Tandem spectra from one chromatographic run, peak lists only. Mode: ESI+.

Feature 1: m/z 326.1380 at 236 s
110.061 66
122.061 46
124.077 65
140.071 54
141.080 68
142.086 50
146.058 48
147.069 56
158.081 63
181.091 100
195.089 83
225.101 53
243.112 72
273.122 61

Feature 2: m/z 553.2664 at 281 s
104.108 4
120.081 6
128.071 8
146.061 28
184.074 100
185.075 7
203.083 5
217.136 5
236.110 6
245.128 5
261.123 12
273.124 4
282.114 10
299.143 4

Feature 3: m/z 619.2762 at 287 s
331.956 10
351.959 10
393.971 18
413.977 15
415.972 15
455.988 16
475.993 24
477.989 33
478.198 9
479.205 8
540.005 100
541.012 10
558.015 39
619.270 8

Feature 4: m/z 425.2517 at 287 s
423.237 37
425.252 100

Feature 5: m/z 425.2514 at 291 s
149.014 1
159.118 1
161.135 1
221.112 1
233.195 1
281.167 1
423.236 12
425.252 100

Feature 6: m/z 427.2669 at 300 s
425.252 13
427.267 100

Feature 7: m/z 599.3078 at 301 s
118.066 5
120.082 92
121.085 10
146.061 25
164.073 6
170.155 26
191.116 4
198.150 50
199.153 6
217.098 8
221.093 100
222.096 15
343.202 5
418.234 12

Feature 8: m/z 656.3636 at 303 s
196.134 5
248.165 5
344.259 100
345.262 28
362.269 27
363.273 8

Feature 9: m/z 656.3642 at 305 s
135.117 5
182.118 6
196.134 5
234.149 4
248.164 7
250.181 4
260.166 4
344.259 100
345.262 28
362.269 16

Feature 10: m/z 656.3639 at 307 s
121.102 4
135.118 6
140.071 4
146.062 5
182.119 5
196.134 5
248.165 8
250.179 5
344.260 100
345.263 23
362.271 14
363.277 4

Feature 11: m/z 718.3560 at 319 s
110.072 26
146.061 10
156.077 100
157.081 7
203.081 8
319.140 7
343.203 9
376.162 38
377.166 15
402.140 15
455.191 15
521.216 15
522.216 7
718.355 63

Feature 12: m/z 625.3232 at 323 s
477.991 5
540.007 13
558.016 5
622.030 100
623.032 30

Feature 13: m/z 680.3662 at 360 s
146.061 61
198.186 15
273.088 26
274.120 42
282.113 20
292.130 31
293.115 27
310.140 27
347.140 11
393.147 22
410.172 16
438.167 11
455.193 100
456.197 27

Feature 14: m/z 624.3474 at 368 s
86.098 5
127.113 4
146.061 21
156.139 4
184.134 10
203.082 5
231.151 7
259.145 10
275.139 9
282.114 8
383.197 6
477.989 5
540.007 11
622.029 100

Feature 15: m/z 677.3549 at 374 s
118.065 9
146.061 100
147.065 9
219.115 14
222.185 26
247.108 55
248.111 11
250.181 9
282.113 27
283.126 17
383.162 11
395.235 9
428.182 27
429.184 9

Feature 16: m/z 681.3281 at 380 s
120.082 100
146.060 82
180.139 45
208.133 28
265.135 21
282.113 48
293.127 50
309.123 35
327.134 16
329.150 17
355.129 19
417.182 18
474.204 21
622.028 24

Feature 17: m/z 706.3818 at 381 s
146.061 61
224.202 22
273.088 28
274.119 42
282.114 21
292.130 32
293.114 29
310.141 26
347.140 12
393.146 20
397.250 12
410.172 14
455.193 100
456.196 30

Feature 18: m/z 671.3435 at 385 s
120.082 62
146.061 100
147.064 12
170.154 11
198.150 16
217.097 11
265.134 20
282.113 28
293.128 40
309.124 23
329.149 16
343.203 12
417.180 12
474.202 20

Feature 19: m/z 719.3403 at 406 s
293.130 2
365.221 5
379.245 2
496.189 2
544.290 3
556.276 8
557.281 3
691.344 6
692.347 3
715.446 2
716.438 7
717.449 10
719.341 100

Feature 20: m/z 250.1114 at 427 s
118.922 43
136.931 100
154.942 56
164.963 22
172.954 18
182.972 16
190.964 6
192.958 6
200.984 10
218.996 7

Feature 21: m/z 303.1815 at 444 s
118.998 8
121.014 100
122.014 9
123.011 6
137.010 89
138.010 11
139.006 6
153.004 56
154.005 11
155.017 17
171.015 31
203.091 13
221.102 10
237.096 10

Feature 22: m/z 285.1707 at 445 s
104.983 9
118.998 15
119.087 5
121.015 100
122.014 10
122.991 5
137.009 77
138.009 8
139.008 7
153.004 53
155.020 20
171.015 25
203.093 5

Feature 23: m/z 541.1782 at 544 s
365.105 5
379.126 14
541.174 100

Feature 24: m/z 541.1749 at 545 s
365.109 12
379.123 17
541.173 100

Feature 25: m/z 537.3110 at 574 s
282.281 13
379.125 4
537.312 100

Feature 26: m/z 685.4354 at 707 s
216.923 1
365.103 3
527.159 10
528.155 1
541.176 1
671.450 1
685.434 100

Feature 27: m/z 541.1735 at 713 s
282.277 4
283.281 5
365.100 4
379.121 11
541.175 100

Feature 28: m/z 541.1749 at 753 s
231.085 2
379.122 11
541.174 100

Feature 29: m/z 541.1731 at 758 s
90.978 5
158.965 5
379.123 12
541.172 100

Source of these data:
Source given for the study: food metagenome
MS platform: maXis
Setting: solid material, frozen
Food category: food_source_plant
Extract: ethanol-water (19:1)
Material: Mung_beans_NS_as_to_fat_added_in_cooking
Method: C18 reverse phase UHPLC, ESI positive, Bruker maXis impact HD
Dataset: GFOP - Food - Beverage - Data set 1
Tags: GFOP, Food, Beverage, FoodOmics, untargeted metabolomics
